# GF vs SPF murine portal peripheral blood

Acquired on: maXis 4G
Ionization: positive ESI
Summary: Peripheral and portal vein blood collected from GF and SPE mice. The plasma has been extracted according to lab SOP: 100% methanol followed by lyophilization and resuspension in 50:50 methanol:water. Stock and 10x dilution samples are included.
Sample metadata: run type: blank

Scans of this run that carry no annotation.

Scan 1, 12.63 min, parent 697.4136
strong (>30%): 697.4117
medium (5-30%): 675.6009 694.6343
weak (<5%): 86.0981 89.0619 109.1009 119.0878 124.1227 163.0802 165.1707 169.0444 169.1261 169.1921 182.0947 184.0754 285.1318 311.2805 333.2019 381.1823 437.2325 676.6016 693.5980

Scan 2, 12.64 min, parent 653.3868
strong (>30%): 653.3871
medium (5-30%): 184.0741 264.2691 282.2768
weak (<5%): 81.0734 111.0749 113.0760 115.9671 139.0772 159.1165 186.0775 274.0394 283.2722 301.0699 315.1713 318.3064 323.1287 353.1435 419.1906 579.5467 650.4398 651.3809

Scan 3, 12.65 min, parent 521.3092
strong (>30%): 521.3097
medium (5-30%): 184.0741 337.2131
weak (<5%): 99.0835 123.0438 139.0785 185.0784 192.1094 209.1510 237.1413 239.0942 253.0437 271.0513 287.1105 300.0672 323.1460 349.1114 463.1102 478.3526 502.3346 519.2635 519.4399

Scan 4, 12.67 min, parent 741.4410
strong (>30%): 184.0738 741.4401
medium (5-30%): 125.0034 185.0772 186.0812 429.0979 575.4983 601.5131 739.4839
weak (<5%): 75.0441 147.0706 175.1366 229.0006 264.9823 272.1602 285.0183 299.0594 315.1415 433.3057 439.3105 605.5427 739.3900

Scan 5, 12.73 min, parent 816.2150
strong (>30%): 184.0744
medium (5-30%): 125.0012 185.0785 355.0711 812.6141 813.6181 813.6849
weak (<5%): 814.6266

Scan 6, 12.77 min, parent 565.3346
strong (>30%): 310.3109 565.3331
medium (5-30%): 281.2959 282.2786 299.3061 311.3145 323.1537 327.3413
weak (<5%): 97.1025 197.0971 199.0701 231.1123 284.2871 309.3322 351.2084 357.1839 363.2916 415.0435 418.2879 563.1193 563.2763 563.3880

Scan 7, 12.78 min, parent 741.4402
strong (>30%): 184.0729 741.4428
medium (5-30%): 86.0969 125.0009 155.0700 185.0784 225.0416 299.0649 433.3006 601.5643
weak (<5%): 101.0622 115.0778 137.0968 229.0709 284.2625 300.0795 401.9713 415.0373 492.2365 605.5399 737.5947 739.5126

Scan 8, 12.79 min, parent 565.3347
strong (>30%): 310.3106 565.3335
medium (5-30%): 282.2813 283.2831 299.3189 309.3273 311.3110
weak (<5%): 104.1076 125.1381 136.0646 151.1553 157.1253 179.1810 221.1565 281.3000 314.9752 327.3362 505.2389 508.2548 563.3389 563.3810 563.5664

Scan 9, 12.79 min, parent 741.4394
strong (>30%): 184.0757 741.4391
medium (5-30%): 125.0019 163.0732 186.0834 299.0689 300.0627 357.0702 429.0927
weak (<5%): 81.0717 125.0435 193.1585 239.0961 255.1577 267.1166 282.1022 301.0707 313.1773 355.0681 379.1803 445.2419 491.2566

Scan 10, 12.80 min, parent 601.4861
strong (>30%): 179.0026 180.9802 229.0031 601.4855
medium (5-30%): 164.9966 166.9861 181.9818 194.9958 196.9835 197.0088 198.9892 210.9958 213.0092 214.9836 216.9924 230.0004 232.9969 247.0136 249.0794 354.1561 497.3712 599.2477

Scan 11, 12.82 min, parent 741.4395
strong (>30%): 184.0728 741.4402
medium (5-30%): 186.0793 344.9801 355.0763 738.4825 739.5198
weak (<5%): 111.0825 155.0726 185.0793 194.9998 221.0787 239.1081 317.1759 326.9699 360.2821 429.0968 433.2985 434.3061 506.3615 603.5381 700.0907

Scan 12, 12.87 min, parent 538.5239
strong (>30%): 264.2700 282.2802 520.5118
medium (5-30%): 252.2741 265.2738 281.2969 283.2856 299.3066 489.8121 502.5029 521.5100

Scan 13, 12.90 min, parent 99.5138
strong (>30%): 88.0062 97.0110 98.0084
medium (5-30%): 80.0001 80.0520 89.0036 93.0016

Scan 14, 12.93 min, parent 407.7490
strong (>30%): 86.0982 184.0754 337.1672
medium (5-30%): 109.1012 125.0023 163.0134 170.9974 174.9920 181.0297 181.0517 185.0116 189.0072 191.0044 195.0652 199.0306 203.0219 225.0465 335.1535 338.1747 339.1581 340.1621 367.1971

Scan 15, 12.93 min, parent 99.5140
strong (>30%): 78.9998 88.0055 97.0115 98.0078
medium (5-30%): 76.9358 84.9976 89.0049

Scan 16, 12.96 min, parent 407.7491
strong (>30%): 86.0982 184.0755 189.0076 337.1670 339.1613
medium (5-30%): 81.0726 125.0021 142.9990 154.9980 163.0159 174.9965 176.9902 181.0270 185.0113 191.0019 199.0257 209.0130 225.0423 239.0564 241.0515 335.1516 338.1708

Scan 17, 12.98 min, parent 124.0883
strong (>30%): 124.0899
medium (5-30%): 115.9658 116.9731
weak (<5%): 82.0264 83.0619 84.9479 94.8998 97.9538 101.9480 105.9536 107.0597 108.0590

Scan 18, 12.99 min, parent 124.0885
strong (>30%): 124.0879
medium (5-30%): 115.9652 116.9733
weak (<5%): 83.0615 83.9409 84.9470 92.9478 101.9540 102.9570 104.9535 119.9636 121.9314

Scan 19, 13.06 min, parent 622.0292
strong (>30%): 622.0286
medium (5-30%): 227.9229 475.9910 540.0087
weak (<5%): 167.9365 184.0705 205.9738 212.9129 243.9395 246.9247 248.9137 269.9365 289.9450 290.9255 329.9574 339.2906 373.9710 393.9625 477.9941 558.0102 619.4071 620.4037

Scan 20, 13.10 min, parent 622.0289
strong (>30%): 622.0299
medium (5-30%): 246.9231 540.0086
weak (<5%): 139.0578 184.0709 201.9362 210.9221 227.9291 229.9208 247.9332 248.9200 267.9427 309.9500 331.9471 373.9715 393.9750 395.9617 476.0120 477.9846 541.0081 558.0142 619.4170

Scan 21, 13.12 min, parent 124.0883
strong (>30%): 124.0882
medium (5-30%): 115.9648 116.9738
weak (<5%): 83.0604 84.9490 98.9627 101.9492 102.9577 112.9554

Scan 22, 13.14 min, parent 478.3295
strong (>30%): 478.3276
medium (5-30%): 83.0889 126.0223 132.9974 143.0079 165.0952 167.0236 171.9680 184.8963 224.9961 225.0563 228.8528 240.0924 240.2384 263.2224 302.8323 311.0937 342.1696 392.0270 421.2453 431.7990 475.2697

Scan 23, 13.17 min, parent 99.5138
strong (>30%): 88.0063 97.0115 98.0092
medium (5-30%): 79.0006 79.9994 89.0035

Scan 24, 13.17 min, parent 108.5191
strong (>30%): 88.0051 97.0103 98.0148 107.0190
medium (5-30%): 81.9964 85.0093 89.9063 93.0025 96.0088 96.9267 106.0170

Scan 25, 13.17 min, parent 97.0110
strong (>30%): 88.0056 97.0119
medium (5-30%): 89.0032 93.0030
weak (<5%): 79.9220 87.9533

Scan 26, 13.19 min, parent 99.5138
strong (>30%): 88.0056 97.0111 98.0083
medium (5-30%): 79.0003 79.9988 89.0039
weak (<5%): 83.9989

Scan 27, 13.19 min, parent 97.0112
strong (>30%): 88.0059 97.0108
medium (5-30%): 78.9999 84.0015 85.0092

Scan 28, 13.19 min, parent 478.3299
strong (>30%): 478.3276
medium (5-30%): 81.0707 101.0626 115.0800 123.0787 139.1131 166.9207 175.9553 181.0255 181.1012 188.0840 223.9240 230.0304 239.1183 253.0747 270.0422 306.0218 321.9304 340.1646 357.0023 408.0625 476.2297

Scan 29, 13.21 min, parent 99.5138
strong (>30%): 88.0055 97.0115 98.0088
medium (5-30%): 79.0001 83.9986 89.0037
weak (<5%): 79.9990

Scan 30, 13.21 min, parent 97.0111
strong (>30%): 97.0104
medium (5-30%): 79.0006 84.0031 88.0070

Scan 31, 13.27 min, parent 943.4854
strong (>30%): 140.9967 341.3023 358.1685 361.1808 639.2449 941.4729 943.4822
medium (5-30%): 180.0408 209.0206 211.0272 227.0361 243.0613 286.9440 372.9836 478.1954 563.3414 627.5244 628.5435 640.2504 641.2869 659.2250 704.4601

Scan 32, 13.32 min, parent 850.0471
strong (>30%): 807.9952
medium (5-30%): 184.0729 264.2679 468.7527 471.9655 541.2879 543.9463 563.7532 627.5436 675.9689 809.0027 830.5248
weak (<5%): 165.9439 278.9762 319.9375 340.9186 377.0375 465.7564 570.3997 652.4432 807.9158 841.6749

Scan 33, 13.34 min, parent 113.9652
strong (>30%): 91.0020 113.9648
medium (5-30%): 81.9975 89.0021 90.0017 90.9495 92.0013 99.0062 100.0070 102.0093 108.0126 109.0126 111.0163
weak (<5%): 79.9998 86.9390 94.0577 99.0531 101.0037 103.0143 104.0052 107.9744 112.0128

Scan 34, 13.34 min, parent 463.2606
strong (>30%): 85.1034 118.9239 136.9291 154.9442 298.9889 316.9922 335.0006 341.3090
medium (5-30%): 171.1177 172.9512 190.9686 191.0401 228.9762 235.0670 254.9720 272.9640 273.0185 280.9797 305.2941 393.1227 405.1624 417.0366

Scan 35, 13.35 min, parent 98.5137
strong (>30%): 87.0059 88.0068 96.0103 97.0118
medium (5-30%): 78.0000 83.9977

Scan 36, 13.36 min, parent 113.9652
strong (>30%): 113.9650
medium (5-30%): 89.9641 90.0054 90.9492 91.0032 99.0078 100.0071 101.0061 102.0111 103.0087 108.0148
weak (<5%): 81.9944 84.9610 92.0028 94.0051 98.0120 100.9444 103.9504 108.9532 110.0187

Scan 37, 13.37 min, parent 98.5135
strong (>30%): 87.0059 96.0108 97.0109
medium (5-30%): 78.0005 79.0002 79.0188 79.0564 88.0063 88.0231 89.0038 90.9496

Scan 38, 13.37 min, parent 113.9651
strong (>30%): 113.9652
medium (5-30%): 80.9962 81.9975 90.0020 90.9497 91.0015 100.9459 108.0136
weak (<5%): 77.9233 82.9949 91.9982 96.8969 99.0083 100.0067 101.0050 101.9403 101.9614 102.0095 103.9528 108.9573 109.0134 111.0147

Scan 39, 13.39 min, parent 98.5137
strong (>30%): 87.0063 96.0115
medium (5-30%): 77.9996 79.0007 82.9981 86.0077 88.0062 97.0111

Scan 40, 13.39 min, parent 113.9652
strong (>30%): 90.9500 113.9649
medium (5-30%): 91.0014 92.0022 99.0074 100.9453 102.0107 108.0143 108.9587
weak (<5%): 81.9976 82.9960 84.9595 89.9500 89.9664 90.0015 94.0086 96.0801 100.0124 101.0072 104.0074 106.9543 110.1476

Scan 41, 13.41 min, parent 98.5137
strong (>30%): 87.0053 96.0107
medium (5-30%): 78.0001 88.0063 97.0114

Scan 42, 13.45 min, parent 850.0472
strong (>30%): 808.0005
medium (5-30%): 214.9225 319.9305 809.0184 850.0522
weak (<5%): 165.9414 246.9262 299.9236 384.6627 451.9489 693.9752 727.7031 799.5507

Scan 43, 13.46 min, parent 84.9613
strong (>30%): 84.9604
medium (5-30%): 81.5171

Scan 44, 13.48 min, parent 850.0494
strong (>30%): 807.9998
medium (5-30%): 216.9549 222.8956 227.9272 229.9184 286.9588 431.9495 675.9717 808.0678 809.0055 850.0479
weak (<5%): 247.9335 492.1198 644.6816 660.5506 681.6698 797.2944

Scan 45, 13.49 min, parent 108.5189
strong (>30%): 78.0002 87.0059 96.0116
medium (5-30%): 82.9980 86.0084 95.0137 99.9487 105.0159
weak (<5%): 97.0293

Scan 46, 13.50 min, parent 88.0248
strong (>30%): 86.0082
medium (5-30%): 77.9985 79.9421 81.9399 81.9632 82.9956 85.0096

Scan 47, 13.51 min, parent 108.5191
strong (>30%): 87.0055 96.0113
medium (5-30%): 77.9995 86.0075 95.0135
weak (<5%): 82.9985

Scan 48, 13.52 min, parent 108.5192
strong (>30%): 87.0057 96.0113
medium (5-30%): 77.9999 82.9994 86.0085 95.0135 98.0157 105.0162
weak (<5%): 84.0161

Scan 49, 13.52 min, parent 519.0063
strong (>30%): 498.4883 507.4984 508.0079
medium (5-30%): 93.0709 214.9192 235.9761 250.9084 250.9433 271.7731 272.0270 294.8749 339.9368 365.3744 372.9468 445.7517 450.6845 451.9885 467.0988 468.8166 480.2777 480.4687 508.3410

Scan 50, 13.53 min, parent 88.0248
strong (>30%): 86.0080
medium (5-30%): 77.0046 78.0019 80.0159 81.9408

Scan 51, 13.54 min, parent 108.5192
strong (>30%): 87.0053
medium (5-30%): 78.0015 82.9971 86.0091 95.0138 96.0112
weak (<5%): 99.9474 105.0184

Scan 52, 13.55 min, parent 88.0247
strong (>30%): 77.9997 86.0075
medium (5-30%): 76.9995 79.0212 81.0168 81.9969 82.9973 84.9926 88.0273

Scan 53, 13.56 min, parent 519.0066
strong (>30%): 498.4920 498.9984 507.5030
medium (5-30%): 158.9313 214.9169 219.9635 229.9231 267.8055 295.7375 307.7574 335.8118 339.9377 347.1789 362.8214 365.2102 377.7723 394.2387 451.4915 452.2275 454.9174 489.4905 507.9843

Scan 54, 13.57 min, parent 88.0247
strong (>30%): 78.0000
medium (5-30%): 77.0035 79.0196 85.0074 86.0081 86.0930

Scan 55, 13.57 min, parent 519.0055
strong (>30%): 498.4955 507.4976 507.9984
medium (5-30%): 131.0034 232.0162 240.9061 248.9225 276.8618 278.8229 296.9437 369.3056 379.7482 428.8657 440.3629 451.3640 451.4447 451.9931 462.1275 462.8355 481.7985 482.7645 499.4914

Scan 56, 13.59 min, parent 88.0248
strong (>30%): 78.0020 81.9993 82.9982 86.0060
medium (5-30%): 77.0050 77.0151

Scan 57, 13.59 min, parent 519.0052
strong (>30%): 498.4898 507.4999 507.9991
medium (5-30%): 136.0087 194.9369 250.9423 277.0263 347.7700 351.7961 386.8164 395.4867 421.8053 436.7902 442.4828 453.9591 468.2006 475.2651 482.2709 489.4931 490.7710 507.4530 509.9979

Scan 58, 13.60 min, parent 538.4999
strong (>30%): 498.4969 507.4981
medium (5-30%): 95.0106 188.9509 227.9307 248.9221 295.9178 324.9583 333.6964 342.9206 344.3840 392.2702 433.9388 441.1885 453.9503 456.1726 460.4908 468.0581 478.2763 510.0199 510.5180 528.0072

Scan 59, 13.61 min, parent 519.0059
strong (>30%): 498.4924 507.4973
medium (5-30%): 229.9257 246.9178 321.9360 334.2644 341.9306 371.7485 399.8141 404.4864 409.7566 428.8849 440.3305 451.4883 455.2922 456.3415 474.9366 489.4907 498.9920 500.7093 507.9916 512.2828

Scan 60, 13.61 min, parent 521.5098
strong (>30%): 498.4997 498.9923 507.5007 508.0009
medium (5-30%): 214.9239 232.9370 245.9573 276.9289 284.8483 299.9287 303.8891 315.8261 321.9328 342.9187 442.4797 448.2879 471.2341 486.7852 490.3065 503.7570 508.5052 516.5081

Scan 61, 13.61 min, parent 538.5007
strong (>30%): 229.9205 498.4962 507.5003
medium (5-30%): 95.0119 114.9165 150.9730 190.9314 228.9151 254.9715 287.8506 319.9357 321.9273 409.7361 420.3451 430.3302 454.9254 462.2417 498.9942 507.9935 516.4544 516.4970 519.0021

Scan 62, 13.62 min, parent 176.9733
strong (>30%): 84.9602 131.0025 149.0126 153.9389 162.9768 167.0252
medium (5-30%): 94.9489 103.0554 127.0051 128.9500 135.0024 135.9278 146.9655 152.9727 153.9731 157.0124 158.9700 162.0117 170.9896 171.0228 171.9503 176.9765

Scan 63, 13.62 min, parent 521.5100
strong (>30%): 498.4951 507.4954
medium (5-30%): 135.9785 158.9051 188.9291 249.9104 250.9416 303.8961 321.9060 345.3888 395.4877 430.2741 436.4310 439.2752 447.8322 451.4947 472.8658 480.4906 498.7006 498.9918 508.0035 508.4987
